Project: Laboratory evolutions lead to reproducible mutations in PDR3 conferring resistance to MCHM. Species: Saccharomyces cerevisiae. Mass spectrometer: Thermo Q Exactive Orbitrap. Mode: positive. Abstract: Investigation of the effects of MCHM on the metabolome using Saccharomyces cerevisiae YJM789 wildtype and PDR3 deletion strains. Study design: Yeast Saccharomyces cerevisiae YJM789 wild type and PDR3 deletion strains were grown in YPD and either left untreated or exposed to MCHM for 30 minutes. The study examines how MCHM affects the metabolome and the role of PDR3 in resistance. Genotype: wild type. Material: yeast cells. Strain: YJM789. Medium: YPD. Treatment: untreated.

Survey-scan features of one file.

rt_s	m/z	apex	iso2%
2	102.128	1.8e7	-
4	102.128	1.9e7	-
7	102.128	1.9e7	-
8	146.981	5.7e6	-
10	105.043	7.7e6	-
11	240.181	4.1e8	-
11	268.212	1.0e8	-
11	284.207	1.0e8	-
11	223.154	3.2e7	-
11	312.238	2.6e7	-
11	261.110	6.9e6	-
11	59.050	4.2e6	-
11	421.318	2.6e6	-
12	460.270	6.1e6	5
12	432.238	6.0e6	-
12	254.196	4.8e6	-
12	165.112	4.6e6	-
13	74.097	1.3e7	-
13	180.102	5.7e6	-
13	175.108	4.0e6	-
13	181.097	3.4e6	-
13	195.113	3.2e6	-
13	132.102	3.2e6	-
13	263.103	2.7e6	-
13	243.134	7.8e6	-
13	100.076	7.6e6	-
14	124.040	2.0e7	-
14	130.050	3.7e6	-
15	83.061	2.6e7	-
15	144.048	3.4e6	-
16	124.040	3.2e7	-
16	155.082	8.2e6	-
17	79.990	5.5e6	-
17	64.017	2.0e7	-
18	220.118	9.6e6	-
19	130.050	4.9e7	1
19	101.072	9.7e6	-
19	171.077	5.5e6	-
21	129.066	3.7e6	-
22	123.056	7.4e7	-
22	61.040	2.4e7	-
22	105.043	1.0e7	-
22	159.077	6.1e6	-
22	146.060	3.0e6	15
23	61.041	2.5e7	-
24	207.186	3.1e6	-
25	102.128	1.8e7	-
25	193.170	1.7e7	-
26	179.155	9.9e6	-
26	227.155	2.7e6	-
27	64.017	1.5e7	-
27	61.041	1.5e7	-
28	212.103	3.4e6	-
29	151.123	1.5e7	-
29	171.186	1.0e7	-
29	130.159	3.9e6	-
30	64.017	2.0e7	-
30	144.982	1.2e7	-
30	184.064	2.7e6	-
31	243.149	9.0e6	-
31	163.123	4.3e6	-
31	112.087	3.9e6	-
32	102.128	2.8e7	-
32	149.108	4.1e6	-
33	137.108	3.6e7	-
33	151.087	4.3e6	-
35	123.092	2.8e7	-
35	64.017	2.0e7	-
35	135.092	1.2e7	-
35	86.097	3.2e6	-
36	64.017	2.6e7	-
36	105.043	1.2e7	-
36	79.990	6.9e6	-
38	232.155	9.1e6	2
38	316.212	3.6e6	-
38	167.118	3.1e6	-
38	74.097	1.4e7	-
38	118.123	5.9e6	-
38	109.077	3.8e6	-
38	94.066	3.8e6	-
40	218.139	2.9e7	1
41	209.129	4.4e6	-
42	64.017	2.0e7	-
42	61.041	1.4e7	-
42	88.113	7.1e6	-
42	102.128	1.8e7	-
42	95.061	3.5e6	-
43	88.113	1.5e7	-
43	60.082	3.0e6	-
44	137.046	6.4e7	-
44	159.028	3.8e6	-
44	122.097	3.7e6	-
45	204.123	6.1e8	1
45	104.107	7.4e7	-
45	407.239	7.0e6	-
45	85.029	3.1e6	-
45	58.066	2.8e6	-
46	64.017	3.0e7	-
46	83.061	2.1e7	-
46	226.105	5.3e6	-
47	64.017	2.4e7	-
47	160.076	4.0e6	-
48	122.097	9.8e7	-
48	105.070	1.4e7	-
48	160.133	1.2e7	-
48	146.097	3.7e6	-
49	105.043	1.1e7	-
50	99.092	3.5e6	-
50	146.118	8.9e7	-
50	64.017	3.1e7	-
50	74.097	2.7e7	-
50	83.061	2.3e7	-
51	101.072	5.5e6	-
52	169.076	7.2e6	-
52	144.102	2.7e6	-
53	64.017	2.4e7	-
54	153.041	4.2e6	-
54	183.113	5.6e6	-
55	110.061	4.6e6	-
56	153.041	1.1e7	10
57	61.041	2.1e7	-
58	128.082	3.8e6	-
58	112.087	3.6e6	-
59	61.040	2.5e7	-
60	118.087	2.4e8	-
60	140.068	9.5e6	-
60	137.046	4.9e6	-
60	58.066	2.9e6	-
61	61.041	2.3e7	-
62	140.068	1.9e7	-
62	257.147	9.8e6	2
62	156.042	4.9e6	-
62	118.087	5.4e8	-
62	235.165	4.6e7	1
62	119.090	2.9e7	1
62	137.046	2.3e7	-
62	269.088	1.5e7	1
62	291.070	4.0e6	-
63	61.040	3.0e7	-
63	229.155	1.5e7	-
63	60.045	7.7e6	-
64	298.097	4.1e6	-
66	83.061	5.7e7	-
66	64.017	3.3e7	-
66	140.068	1.1e7	-
67	138.092	1.4e8	-
67	121.065	1.1e8	-
67	105.043	1.4e7	-
67	139.095	1.2e7	1
67	79.990	4.6e6	-
68	102.128	1.8e7	-
68	111.021	6.1e6	7
68	215.139	5.2e6	-
69	111.520	6.5e6	-
69	245.186	6.0e6	-
69	112.087	5.5e6	-
70	247.177	1.2e7	-
70	131.534	4.5e6	-
71	102.128	2.1e7	-
71	274.092	5.6e6	-
72	74.097	2.8e7	-
74	64.017	1.6e7	-
75	169.076	3.4e6	-
76	138.092	1.3e8	-
76	121.065	1.0e8	-
76	122.069	9.3e6	-
76	215.139	4.5e6	-
77	74.097	4.2e7	-
77	102.128	2.5e7	-
77	162.113	2.0e7	-
77	114.067	1.2e7	-
77	202.180	5.2e6	-
78	83.061	1.2e8	-
78	112.087	8.2e6	-
78	130.098	5.7e7	-
78	74.097	4.2e7	-
78	61.040	2.7e7	-
78	70.066	3.4e6	-
79	231.171	7.3e6	-
79	136.062	6.9e6	-
80	229.155	1.0e7	-
80	227.125	3.6e6	-
81	268.104	3.8e8	1
81	245.186	7.9e6	-
81	269.101	5.6e6	-
81	133.105	3.1e6	-
82	83.061	1.3e8	-
82	110.021	6.3e6	-
82	263.139	4.4e6	-
82	58.066	2.7e6	-
83	118.087	1.0e9	-
83	235.165	1.3e8	-
83	119.090	5.6e7	-
83	247.177	3.3e7	-
83	257.147	3.2e7	-
83	64.017	1.3e7	-
83	273.121	3.6e6	-
84	140.068	2.8e7	-
84	284.099	2.6e7	-
84	231.145	2.5e7	-
84	86.097	2.2e7	-
84	231.171	2.2e7	-
84	215.139	6.9e6	-
84	59.074	2.9e6	-
85	152.057	1.1e7	-
85	265.155	4.3e6	-
85	499.215	3.6e6	-
86	130.098	2.9e7	-
86	262.098	4.4e6	-
86	112.087	3.2e6	-
86	144.066	2.8e6	-
86	114.067	2.0e8	-
86	138.055	1.1e7	-
86	162.059	4.0e6	-
87	132.102	2.2e9	-
87	166.086	1.1e9	-
87	120.081	1.7e8	-
87	133.105	1.5e8	1
87	86.097	1.4e8	-
87	227.125	7.3e7	-
87	217.155	1.5e7	-
87	136.048	7.4e6	-
87	103.055	4.8e6	-
87	149.060	3.8e6	-
87	167.084	3.8e6	-
87	207.113	3.7e6	-
87	131.050	3.3e6	-
87	118.066	3.0e6	-
87	190.087	2.9e6	-
87	115.064	2.7e6	-
88	162.113	8.0e7	-
88	173.129	1.4e7	-
88	257.117	6.8e6	-
88	190.013	3.4e6	-
88	148.097	2.9e6	-
89	205.097	1.4e8	-
89	229.155	6.6e7	-
89	188.071	4.3e7	-
89	79.990	5.6e6	-
89	302.208	4.9e6	-
90	203.139	2.0e7	-
90	152.022	1.2e7	-
90	156.042	1.2e7	7
90	263.139	4.0e6	-
90	230.114	9.0e6	-
90	72.081	8.8e6	-
90	213.124	4.6e6	-
91	116.071	4.5e8	-
91	150.059	1.7e8	-
91	79.990	7.1e7	-
91	70.066	2.0e7	-
91	133.032	2.0e7	-
91	158.093	1.5e7	-
91	225.970	8.0e6	-
91	191.983	5.5e6	-
91	385.245	2.9e6	-
91	176.092	2.8e6	-
91	104.053	2.7e6	-
92	118.087	7.1e8	-
92	119.090	4.0e7	-
92	146.093	8.6e6	-
92	162.076	8.0e6	-
92	159.113	7.7e6	-
92	193.998	6.4e6	16
92	132.113	4.9e6	-
92	73.085	3.7e6	-
92	187.108	3.4e6	-
93	130.087	2.3e7	-
93	215.139	8.8e6	-
93	221.092	3.6e6	-
94	274.176	5.9e6	-
94	111.045	2.7e6	-
95	79.990	1.1e8	9
95	189.124	9.6e7	-
95	122.925	3.0e7	15
95	290.847	1.8e7	28
95	206.886	1.5e7	22
95	265.035	1.2e7	13
95	223.108	9.5e6	-
95	150.078	5.2e6	-
95	348.997	5.2e6	-
95	374.809	3.5e6	-
95	143.118	3.3e6	-
95	458.770	3.0e6	43
96	132.077	5.7e6	-
97	182.081	1.2e8	-
97	257.993	1.6e7	14
97	165.055	1.0e7	-
97	104.071	9.8e6	-
97	136.076	9.5e6	-
97	270.193	3.9e6	-
97	123.044	2.9e6	-
97	341.955	2.7e6	-
98	83.061	8.3e7	-
98	233.150	5.4e6	-
98	129.066	3.1e6	-
99	251.020	6.1e6	-
99	272.161	4.5e6	-
99	539.319	3.6e6	-
99	83.061	1.1e8	-
99	175.108	7.7e7	-
99	261.145	1.2e7	-
99	260.161	8.9e6	-
99	173.092	6.7e6	-
99	129.103	6.3e6	-
99	102.128	6.0e6	-
99	242.187	5.4e6	-
99	60.045	3.9e6	-
99	281.113	3.0e6	-
100	132.066	3.1e7	-
100	219.134	1.1e7	-
100	114.055	3.9e6	-
101	90.056	8.0e8	-
101	91.059	2.8e7	-
101	145.109	1.3e7	-
101	213.077	6.1e6	-
101	217.119	3.8e6	-
101	304.177	3.3e6	-
102	131.082	1.4e7	-
102	247.129	8.1e6	-
102	187.108	7.6e6	-
102	304.151	6.9e6	-
102	62.061	5.3e6	-
102	525.304	4.7e6	-
103	235.119	1.6e7	-
103	134.019	1.6e7	-
103	256.177	1.3e7	-
103	64.017	1.5e8	-
103	90.977	1.4e7	-
103	246.145	6.7e6	-
103	343.198	5.8e6	-
103	257.101	5.8e6	-
104	64.017	1.6e8	-
104	254.161	1.1e8	-
104	226.952	1.2e7	-
104	158.964	6.5e6	-
104	132.003	3.4e6	-
104	106.046	2.8e6	-
104	294.939	2.7e6	-
105	83.061	1.0e8	-
105	239.103	6.1e6	-
105	102.128	4.5e6	-
105	217.130	4.4e6	-
105	318.166	4.0e6	-
105	60.045	3.8e6	-
106	162.076	1.1e7	-
106	205.119	8.1e6	-
106	233.113	7.1e6	-
106	161.092	6.1e6	-
106	228.171	5.2e6	-
106	260.161	3.7e6	-
106	317.182	3.6e6	-
107	64.017	1.3e8	-
107	115.087	7.0e7	-
107	226.155	4.7e7	-
107	173.092	1.6e7	-
107	189.124	1.3e7	-
107	74.061	1.1e7	-
107	164.030	1.1e7	-
107	211.106	7.1e6	-
107	232.129	4.5e6	-
107	84.045	4.3e6	-
107	70.066	3.4e6	-
107	120.066	2.9e8	1
107	192.025	1.4e7	-
107	121.069	1.3e7	-
107	365.106	1.3e7	-
107	117.066	6.3e6	-
107	361.060	3.3e6	-
107	422.201	3.1e6	-
108	148.060	1.1e9	1
108	130.050	1.5e8	1
108	76.040	1.4e8	-
108	149.064	6.2e7	1
108	102.055	2.4e7	-
108	203.103	4.7e6	-
108	400.219	3.6e6	-
109	147.077	2.5e8	1
109	171.077	9.0e6	-
109	276.156	7.0e6	-
109	101.072	3.3e6	-
109	129.066	2.8e6	-
110	61.040	2.8e7	-
110	191.103	7.6e6	-
110	88.040	7.5e6	-
110	175.108	6.9e6	-
111	134.045	2.8e8	1
111	255.098	4.3e7	-
111	290.135	2.8e7	-
111	123.056	1.5e7	-
111	116.035	6.0e6	-
111	74.024	4.5e6	-
111	614.352	4.1e6	-
111	199.108	3.4e6	-
111	308.091	1.4e8	4
111	228.146	7.7e7	-
111	330.073	8.4e6	-
111	612.336	3.3e6	-
112	110.021	7.3e6	-
112	246.145	6.8e6	-
